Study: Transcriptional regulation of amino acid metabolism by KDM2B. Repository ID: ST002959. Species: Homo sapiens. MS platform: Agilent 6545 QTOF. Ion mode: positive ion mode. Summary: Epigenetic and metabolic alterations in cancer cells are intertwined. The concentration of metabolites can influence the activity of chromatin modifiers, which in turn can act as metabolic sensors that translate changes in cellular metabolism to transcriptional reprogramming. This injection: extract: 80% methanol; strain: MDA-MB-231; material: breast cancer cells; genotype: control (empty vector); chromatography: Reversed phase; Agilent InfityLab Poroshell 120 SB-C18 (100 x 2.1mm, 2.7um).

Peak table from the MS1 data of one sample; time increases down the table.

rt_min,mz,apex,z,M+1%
9.20,575.2920,2.3e5,2,87
9.22,702.3691,1.1e6,2,138
9.22,562.6995,8.5e5,-,-
9.22,515.1678,4.9e5,1,24
9.22,215.0695,4.5e5,-,-
9.22,536.2936,1.8e5,2,79
9.22,686.8824,1.8e5,2,75
9.22,235.1682,1.7e5,-,-
9.24,809.0788,1.5e6,3,121
9.24,562.2977,1.5e6,-,-
9.24,562.4991,1.3e6,-,-
9.24,562.0982,9.5e5,1,9
9.24,562.8990,4.4e5,-,-
9.24,936.1555,4.4e5,3,199
9.24,426.1686,3.8e5,1,23
9.24,468.9168,3.4e5,-,-
9.24,468.7494,3.2e5,-,-
9.24,814.4088,2.1e5,3,155
9.24,303.2269,2.1e5,-,-
9.26,453.3430,2.6e5,-,-
9.27,304.6954,2.8e5,2,27
9.27,288.1794,2.1e5,-,-
9.28,313.2081,1.2e6,2,28
9.28,761.1936,9.5e5,1,35
9.28,322.0995,2.7e5,-,-
9.28,114.0550,2.7e5,-,-
9.28,758.9181,1.6e5,-,-
9.30,745.7129,7.4e5,3,137
9.30,781.4429,2.5e5,1,39
9.30,729.3534,2.2e5,3,107
9.31,262.2002,2.8e5,1,15
9.31,160.0052,2.7e5,-,-
9.31,114.0913,2.6e5,-,-
9.31,290.5968,1.8e5,3,65
9.32,103.0755,1.1e6,-,-
9.32,321.5977,9.9e5,-,-
9.32,222.2055,3.3e5,-,-
9.34,360.2002,1.8e5,-,-
9.35,90.0916,3.8e5,-,-
9.35,288.1948,2.6e5,-,-
9.35,408.1945,2.3e5,1,27
9.35,524.7856,1.6e5,2,45
9.37,262.1641,2.6e5,-,-
9.37,396.5786,1.9e5,3,56
9.37,1122.1875,1.7e5,-,-
9.37,699.3777,1.6e5,3,114
9.38,311.1213,8.5e5,1,16
9.38,515.1677,5.9e5,1,25
9.39,789.8765,1.7e5,-,-
9.39,789.6262,1.6e5,2,59
9.40,299.1479,8.3e5,-,-
9.40,344.2060,3.9e5,1,17
9.41,316.1748,6.0e5,1,20
9.41,503.2673,2.8e5,3,106
9.41,370.2018,1.6e5,1,30
9.43,481.1740,2.8e5,1,21
9.43,114.0550,2.7e5,-,-
9.43,290.1592,2.6e5,1,15
9.43,246.1689,2.2e5,-,-
9.44,366.2015,8.4e5,1,21
9.44,228.1589,3.0e5,-,-
9.45,632.5695,7.8e5,2,41
9.46,632.3179,5.3e5,2,102
9.46,169.1332,3.9e5,-,-
9.46,842.7545,3.9e5,3,138
9.46,202.1433,3.4e5,1,19
9.46,184.1326,2.5e5,-,-
9.47,288.1795,2.6e5,-,-
9.47,247.2006,2.4e5,-,-
9.47,139.1114,1.6e5,-,-
9.50,280.1747,5.0e5,-,-
9.50,245.1373,4.3e5,-,-
9.51,285.2659,4.5e5,-,-
9.51,111.0804,2.1e5,-,-
9.52,135.0800,7.9e5,-,-
9.52,619.2704,3.6e5,2,61
9.53,325.1210,5.3e5,1,18
9.53,443.4074,3.0e5,2,60
9.53,251.1842,2.5e5,-,-
9.53,262.2004,2.1e5,-,-
9.53,331.1073,2.0e5,-,-
9.54,335.2217,1.6e6,2,34
9.54,295.9412,9.6e5,3,60
9.54,652.4111,6.9e5,1,27
9.54,883.2827,3.5e5,-,-
9.54,326.7084,2.5e5,2,30
9.54,285.5999,2.3e5,3,35
9.55,375.0979,7.1e5,1,19
9.55,160.0424,3.4e5,-,-
9.55,1103.5963,2.7e5,2,95
9.55,1103.8488,2.7e5,-,-
9.55,883.0797,2.6e5,1,25
9.55,398.1731,2.6e5,-,-
9.55,883.4818,2.3e5,-,-
9.55,883.6815,1.8e5,-,-
9.55,437.0674,1.6e5,-,-
9.57,208.1903,1.3e6,1,10
9.57,381.1103,6.3e5,1,21
9.57,515.1679,3.7e5,-,-
9.57,101.0963,3.7e5,-,-
